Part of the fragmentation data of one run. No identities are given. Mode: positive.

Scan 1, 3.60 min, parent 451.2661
strong (>30%): 451.2669
medium (5-30%): 115.1153 119.0866 158.0956 161.0650 166.1260 178.0986 188.1534 195.0137 208.1069 231.0483 245.1412 251.0533 251.1223 263.1158 263.1960 293.2078 325.1157 336.1863 349.1094 396.2859 413.2159 417.2644 433.2492 434.1336 434.3703 449.2326 449.2615

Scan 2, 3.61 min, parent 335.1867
strong (>30%): 95.0470 121.0618 157.0511 176.0664 199.0040 208.0721 220.1552 247.1365 252.1984 270.9094 279.0956 283.1710 293.2171 297.1699 299.1948 317.3030 319.1840 320.2739 325.2150 329.1929 333.1514
medium (5-30%): 242.0010

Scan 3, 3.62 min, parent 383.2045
strong (>30%): 123.0404 165.1349 324.1478 381.1891
medium (5-30%): 85.0625 111.0444 167.1091 183.0963 189.0848 189.1268 205.0837 207.0976 207.1202 210.1366 211.1255 211.1481 228.1696 232.0999 235.1201 252.1186 255.1748 267.0955 277.1250 285.1844 327.1591 363.2052 367.2020 367.2475

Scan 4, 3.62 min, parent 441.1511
strong (>30%): 441.1461
medium (5-30%): 97.0352 163.0747 164.0701 167.0694 177.1076 199.1044 205.1193 217.0777 221.1181 228.1413 233.1102 234.0824 257.1374 259.1309 265.1483 283.1515 294.2271 297.1068 301.1868 330.9908 353.1478 396.1059 401.1032 407.2271 423.2362 439.1981 439.2359

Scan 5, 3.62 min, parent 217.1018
strong (>30%): 217.1044
medium (5-30%): 133.0979 171.1006 214.0141

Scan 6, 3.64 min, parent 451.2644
strong (>30%): 449.2575 451.2692
medium (5-30%): 175.1177 185.1070 193.1192 209.1166 219.0339 228.1455 245.1321 252.0897 267.1623 270.1793 289.1417 293.2065 311.2271 321.1677 323.0938 333.2523 391.2574 395.2088 395.9906 413.2198 414.2276 415.2030 415.2321 433.2752 435.2695 441.2618

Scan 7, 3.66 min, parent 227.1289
strong (>30%): 227.1298
medium (5-30%): 94.0650 96.0881 113.0593 115.0731 144.9973 163.1089 181.1214 186.9512 204.9615 220.9640
weak (<5%): 149.0537 151.1043 182.1198 208.1330

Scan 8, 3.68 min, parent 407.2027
strong (>30%): 219.1389 251.1280 252.1234 405.2208 405.2711
medium (5-30%): 125.0695 167.1107 174.0880 175.1478 201.0972 205.0224 211.1417 223.1228 227.0771 231.1081 239.1237 245.0647 275.1257 303.0348 307.1436 347.1671 358.1388 364.1918 369.2181 370.2035 387.2293 405.1780 405.3789

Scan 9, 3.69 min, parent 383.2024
strong (>30%): 213.0746 213.0958 235.1371 336.1905 367.2772 381.2056 381.2276 383.2075
medium (5-30%): 100.0520 103.0348 117.0808 153.0915 175.1078 183.1136 214.1498 235.0670 237.1373 239.1249 248.0900 249.1521 276.1476 292.1300 323.1982 325.1581 351.2036 364.1948 367.2495 381.0479

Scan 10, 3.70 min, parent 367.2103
strong (>30%): 175.1328 349.1963 365.1303 365.1903
medium (5-30%): 95.0481 98.9756 99.0316 117.0811 125.0633 135.0816 167.1055 169.1239 179.1030 180.1166 181.0478 183.1094 206.0672 233.1681 237.0197 251.1248 260.1768 263.1427 267.1443 305.1801 311.2243 316.2008 330.1780 351.2160

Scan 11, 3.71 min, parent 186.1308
strong (>30%): 163.1155
medium (5-30%): 154.0604 169.0863 170.0580

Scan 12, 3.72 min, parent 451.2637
strong (>30%): 451.2642
medium (5-30%): 83.0479 95.0457 121.0654 139.1086 147.0740 187.0686 225.1044 231.0672 239.1213 245.1371 247.1356 273.1045 284.1541 292.1536 299.1075 331.1072 334.1228 359.1221 375.2109 385.1278 387.1487 405.2154 435.1993 435.2578 449.2557
weak (<5%): 209.0856 393.2199

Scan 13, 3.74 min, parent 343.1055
strong (>30%): 105.0369 153.0549 163.0746 165.1319 181.0468 224.1332 297.0789 303.2245 326.2322 341.0600
medium (5-30%): 137.0617 149.1017 161.0627 179.1070 199.0636 201.0597 208.1322 231.0320 249.1865 254.1779 261.1985 267.2031 291.1178 299.1533 303.0373 324.1717 325.0907 341.1854

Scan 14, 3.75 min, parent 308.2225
strong (>30%): 308.2245
medium (5-30%): 125.0978 127.1098 137.0941 193.1685 195.1006 203.1111 205.1189 214.8712 221.1143 223.1289 231.1695 235.1427 247.0927 262.2261 263.1599 273.1833 275.2033 289.0948 290.1851 290.2209 291.1639 291.2266 306.1853
weak (<5%): 169.1167 209.1590 213.0855 230.0511

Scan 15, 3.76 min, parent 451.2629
strong (>30%): 451.2618
medium (5-30%): 125.0960 129.0906 141.0864 168.0942 173.0539 189.0950 221.0786 226.1131 226.1378 227.1311 233.0926 233.1213 237.1032 245.1844 251.1269 279.1591 299.0824 335.1483 351.1999 405.2056 431.2092 431.2586 433.2655 435.2172 435.2708 449.2086 449.2504

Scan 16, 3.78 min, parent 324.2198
strong (>30%): 306.2027 324.2191
medium (5-30%): 95.0809 125.0967 145.0968 163.0715 164.0862 177.0937 178.0839 179.1084 195.1173 203.1334 208.1322 215.1811 220.1229 223.1289 249.1829 251.1315 254.1773 263.0014 264.2188 271.1437 276.1702 277.2209 287.1538 289.1789 322.1573 322.2653

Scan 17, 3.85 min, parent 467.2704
strong (>30%): 467.2691
medium (5-30%): 109.0613 125.0927 135.0804 184.0726 189.1109 227.0987 235.1701 243.0973 245.1290 264.9698 265.1458 287.1421 299.1508 327.0669 351.2066 363.2153 403.2231 449.2531 450.2955 465.2522
weak (<5%): 93.0425 113.0554 286.0889 291.1154 323.1349 339.2764 371.1660

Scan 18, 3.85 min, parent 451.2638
strong (>30%): 449.2544 451.2693
medium (5-30%): 91.0513 122.0471 143.1063 173.0197 177.0963 179.1036 182.0866 185.0753 190.1176 191.1053 219.1364 246.1455 249.1433 251.1326 255.0841 261.1270 267.1621 289.2025 309.2008 311.1967 341.1787 372.0049 419.0723 431.2360 434.2551 449.2132

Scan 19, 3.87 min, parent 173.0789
strong (>30%): 173.0814
medium (5-30%): 95.0843 155.0686

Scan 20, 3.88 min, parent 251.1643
strong (>30%): 95.0838 191.1431 207.1420 232.0689 249.1770

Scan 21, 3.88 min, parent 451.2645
strong (>30%): 251.1625 449.2615 451.2581
medium (5-30%): 121.0387 162.0658 163.1065 165.0911 171.1078 191.1043 205.1185 215.1332 241.1456 248.0884 249.1496 251.1226 252.1629 263.1935 275.1426 277.0916 291.2016 295.1092 310.2274 349.1292 393.2234 403.1670 432.2345 434.2144 449.2241

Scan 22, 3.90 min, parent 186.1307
strong (>30%): 107.0853 125.0953 170.0597 186.1305
medium (5-30%): 83.0487 107.0566 127.0914 142.0844 145.1036 159.0054 163.1145 164.1126 171.0468 171.0975 177.1348 181.1282

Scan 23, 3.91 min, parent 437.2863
strong (>30%): 435.2315 435.2675 437.2852
medium (5-30%): 161.0561 175.1061 189.1008 193.0928 211.1445 217.1499 219.1000 219.1309 225.1092 234.0958 236.0994 251.1289 275.1487 279.2215 297.1686 299.2099 369.0993 402.1976 413.0734 417.2067 417.2513 418.2587 419.2805 420.2078 422.2655

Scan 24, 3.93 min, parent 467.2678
strong (>30%): 465.2446 467.2669
medium (5-30%): 107.0506 133.0864 156.0766 163.1075 165.1296 169.0327 181.0490 187.0715 205.1523 207.1023 209.1496 211.1339 223.0945 247.1341 251.1342 263.1558 282.1691 293.2016 296.1817 307.0942 330.1939 335.1787 348.2543 431.2487 447.2227 449.2748

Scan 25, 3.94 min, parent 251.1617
strong (>30%): 251.1614
medium (5-30%): 99.0443 101.0613 112.0816 135.0792 145.1084 160.0712 169.1221 191.1019 215.1372 233.1293 233.1523
weak (<5%): 163.1117 215.1823

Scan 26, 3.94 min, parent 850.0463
strong (>30%): 807.9977 850.0484
medium (5-30%): 178.1316 250.9132 299.9186 347.9248 359.9518 379.9974 411.9510 457.9924 493.2538 511.2050 543.9598 563.9675 655.9755 675.9857 696.0246 809.0079
weak (<5%): 167.0755 177.0513 201.1268 205.0791 395.2456 447.2108 523.9591 693.3322 740.1846 810.0012

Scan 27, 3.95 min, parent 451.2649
strong (>30%): 449.2486 451.2617
medium (5-30%): 155.0961 166.0623 167.0702 171.1027 173.1246 182.0576 191.1454 197.1358 207.1289 213.1687 215.1506 225.1179 227.1255 280.1885 292.1976 293.1367 309.1632 317.2099 335.1874 394.2380 395.2511 406.3027 415.2634 433.2666 448.3222 449.2043

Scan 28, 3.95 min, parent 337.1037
strong (>30%): 335.1809 335.2228 337.1008
medium (5-30%): 95.0809 109.0950 120.0870 135.0827 139.0663 151.1113 161.0986 165.0959 176.1358 215.1291 252.1746 278.1410 279.1589 293.1639 299.0919 299.1695 302.1840 303.2329 317.2082 318.2495 319.1542 320.1917 321.1788 321.2192 335.1360

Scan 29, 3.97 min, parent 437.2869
strong (>30%): 437.2906
medium (5-30%): 189.1279 419.2775 435.1941 435.2707
weak (<5%): 156.0704 167.0658 173.0934 224.1403 245.1487 261.0858 267.1601 269.2451 275.2070 277.1072 277.1755 283.1544 284.0860 303.0887 310.1663 332.2441 374.2717 375.1544 389.2641 394.3020 401.2222 403.2857 421.2473

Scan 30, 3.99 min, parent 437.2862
strong (>30%): 437.2867
medium (5-30%): 175.0734 223.1067 297.1109 417.2645 419.2767 435.2748
weak (<5%): 117.0958 123.0402 129.0886 149.0614 162.0649 183.0654 184.0725 196.1399 210.1197 231.1421 233.1125 252.0506 261.0532 279.1628 283.1025 325.1028 357.2112 361.1727 377.2330 401.2307 418.2753

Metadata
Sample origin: Homo sapiens
MS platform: maXis
Preparation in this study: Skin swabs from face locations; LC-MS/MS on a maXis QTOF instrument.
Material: facial skin swab
Time: day 14, 24 hours after use
Treatment: Colgate facial cleanser
Project: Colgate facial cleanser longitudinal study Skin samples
